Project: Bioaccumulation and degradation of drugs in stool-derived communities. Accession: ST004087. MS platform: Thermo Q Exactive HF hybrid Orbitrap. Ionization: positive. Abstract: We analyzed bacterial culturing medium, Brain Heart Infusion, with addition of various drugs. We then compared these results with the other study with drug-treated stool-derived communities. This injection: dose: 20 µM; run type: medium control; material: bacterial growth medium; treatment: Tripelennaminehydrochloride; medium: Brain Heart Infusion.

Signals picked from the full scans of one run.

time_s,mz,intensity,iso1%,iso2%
53,172.0968,1.3e6,-,-
53,477.2434,1.3e6,32,-
53,509.1811,1.2e6,26,-
53,266.0901,1.1e6,-,-
53,280.0373,8.3e5,-,-
53,214.1266,7.3e5,-,-
53,337.1395,4.8e5,-,-
54,268.1657,1.4e6,23,-
54,398.0217,1.0e6,23,-
54,455.2613,1.0e6,-,-
54,74.5233,8.9e5,-,-
54,284.1005,5.8e5,-,-
54,481.1383,5.0e5,-,-
54,579.1430,4.6e5,-,-
54,141.0659,3.2e5,-,-
54,99.0556,3.1e6,-,-
54,328.0590,1.3e6,-,-
54,105.0701,7.5e5,-,-
54,141.1022,7.4e5,-,-
54,74.5246,6.0e5,-,-
54,139.0866,4.2e5,-,-
54,171.0764,3.6e5,-,-
54,152.1202,3.6e5,-,-
54,325.0805,3.2e5,-,-
55,113.1075,6.2e5,-,-
55,369.0856,4.9e5,-,-
55,751.3076,3.9e5,-,-
55,594.1427,3.3e5,-,-
55,136.0618,4.2e6,-,-
55,524.1804,1.1e6,24,-
55,245.0957,1.1e6,-,-
55,177.1386,9.0e5,-,-
55,209.1284,6.7e5,-,-
55,224.1030,3.3e5,-,-
55,179.0452,3.2e5,-,-
55,61.0402,3.8e6,-,-
55,243.1484,3.3e6,-,-
55,183.0951,2.9e6,-,-
55,170.0812,2.0e6,-,-
55,323.0800,1.8e6,-,-
55,470.2612,1.4e6,27,-
55,257.1650,1.4e6,23,-
55,379.1061,7.5e5,-,-
55,233.1032,7.2e5,-,-
55,375.0671,3.5e5,-,-
55,333.9309,3.3e5,-,-
55,152.1304,3.3e5,-,-
55,467.2866,3.2e5,-,-
56,539.2391,8.5e5,-,-
56,274.1184,7.4e5,-,-
56,491.2591,6.1e5,-,-
56,469.2771,5.8e5,-,-
56,270.1601,5.0e5,-,-
56,331.9151,3.8e5,-,-
56,523.1960,3.7e5,-,-
56,310.1472,3.4e5,-,-
56,210.1143,1.7e6,-,-
56,244.1373,1.1e6,-,-
56,127.0503,6.3e5,-,-
56,323.1268,3.2e5,-,-
57,114.0551,3.3e6,-,-
57,338.0797,2.6e6,16,-
57,131.0816,1.9e6,-,-
57,215.0696,8.9e5,-,-
57,183.0765,4.2e5,-,-
57,196.1081,3.3e5,-,-
57,201.9909,1.2e6,-,-
57,249.1346,8.7e5,-,-
57,193.0877,5.3e5,-,-
57,265.1177,4.9e5,-,-
57,487.2582,4.6e5,-,-
57,209.1180,4.4e5,-,-
57,266.0517,4.0e5,-,-
57,216.0768,3.7e5,-,-
57,160.9644,3.3e5,-,-
57,282.1196,2.0e6,-,-
57,245.0918,7.7e5,-,-
57,199.0870,5.9e5,-,-
57,539.1795,5.4e5,-,-
57,168.0655,5.2e5,-,-
58,204.0867,4.0e6,9,-
58,261.1269,3.6e6,-,-
58,294.1181,2.6e6,17,-
58,238.1337,1.5e6,-,-
58,209.1648,1.5e6,-,-
58,238.1187,9.4e5,-,-
58,342.0748,6.5e5,-,-
58,223.1804,5.1e5,-,-
58,538.1960,5.1e5,-,-
58,270.0948,4.2e5,-,-
58,116.0708,3.3e6,-,-
58,516.1636,6.2e5,-,-
58,64.0163,3.4e5,-,-
58,469.2269,3.3e5,-,-
59,337.0957,3.7e5,-,-
59,501.1640,3.5e5,-,-
59,285.0168,6.3e5,-,-
59,162.0761,5.1e5,-,-
59,204.1230,3.7e6,14,-
59,182.0812,2.6e6,11,-
59,226.0685,2.0e6,-,-
59,315.0637,9.9e5,-,-
59,202.1074,8.2e5,-,-
59,129.0659,7.7e5,-,-
59,192.0877,6.9e5,-,-
59,258.0739,6.2e5,-,-
59,144.0808,6.0e5,-,-
59,493.1479,4.5e5,-,-
59,200.1394,4.3e5,-,-
59,280.0379,3.5e5,-,-
60,190.1074,2.8e6,11,-
60,158.1176,9.7e5,-,-
60,133.0318,7.5e5,-,-
60,515.1800,6.3e5,-,-
60,164.0705,4.7e5,-,-
60,175.1229,4.5e5,-,-
60,313.1758,3.9e5,-,-
60,483.2426,3.8e5,-,-
60,306.0273,3.2e5,-,-
60,151.0424,8.2e5,-,-
60,233.0591,5.4e5,-,-
60,262.1300,4.1e5,-,-
60,249.1444,3.4e5,-,-
61,200.0918,1.1e6,-,-
61,265.0005,7.7e5,-,-
61,100.0396,3.9e5,-,-
61,79.0093,3.7e5,-,-
61,370.1795,3.5e6,-,-
61,280.1059,2.3e6,-,-
61,505.2747,1.4e6,-,-
61,205.0642,9.1e5,-,-
61,249.1234,8.7e5,-,-
61,144.1019,8.2e5,-,-
61,485.2763,7.7e5,-,-
61,163.0866,7.6e5,-,-
61,174.0761,7.5e5,-,-
61,283.1088,6.2e5,-,-
61,144.0655,6.2e5,-,-
61,223.1441,5.8e5,-,-
61,198.1319,3.8e5,-,-
61,74.0969,4.6e6,-,-
61,226.1267,1.5e6,-,-
61,85.0400,1.3e6,-,-
61,256.0097,5.5e5,-,-
61,60.5378,5.4e5,-,-
61,258.1530,3.8e5,-,-
62,72.0813,1.8e6,-,-
62,287.2078,1.4e6,-,-
62,269.1496,7.7e5,-,-
62,371.0536,6.8e5,-,-
62,373.2446,6.0e5,-,-
62,107.0606,5.1e5,-,-
62,213.9797,3.5e6,-,-
62,357.0380,2.1e6,15,-
62,300.1919,1.5e6,14,-
62,386.0645,1.1e6,-,-
62,60.5368,7.2e5,-,-
62,371.1829,7.0e5,-,-
62,120.0657,6.6e5,-,-
62,345.0382,6.6e5,-,-
62,273.0169,5.9e5,-,-
62,483.2930,5.8e5,-,-
62,257.0065,5.7e5,-,-
62,268.1180,5.6e5,-,-
62,413.1119,5.5e5,-,-
62,173.0921,5.4e5,-,-
62,164.0740,4.5e5,-,-
62,250.9670,4.4e5,-,-
62,253.0110,3.8e5,-,-
62,347.0536,3.5e5,-,-
62,571.3449,3.3e5,-,-
62,506.2778,3.3e5,-,-
63,169.0794,2.5e6,-,-
63,129.1024,2.3e6,-,-
63,154.9903,2.1e6,-,-
63,231.1339,1.8e6,13,-
63,398.0646,1.7e6,20,13
63,414.0959,1.2e6,-,-
63,157.0972,1.1e6,-,-
63,231.9903,9.6e5,-,-
63,154.1591,5.6e5,-,-
63,455.1225,5.3e5,-,-
63,470.1699,4.7e5,-,-
63,368.1584,3.9e5,-,-
63,356.2180,4.2e6,16,-
63,197.1285,3.0e6,-,-
63,433.2422,2.6e6,24,-
63,140.0706,2.3e6,10,-
63,257.1496,2.1e6,-,-
63,352.1843,1.9e6,15,-
63,298.1162,1.3e6,-,-
63,265.1911,1.2e6,-,-
63,224.1182,9.8e5,-,-
63,289.1758,8.2e5,-,-
63,291.9936,7.8e5,-,-
63,103.1314,7.3e5,-,-
63,449.2162,6.8e5,-,-
63,195.1129,6.5e5,-,-
63,378.2006,5.8e5,-,-
63,154.0499,4.7e5,-,-
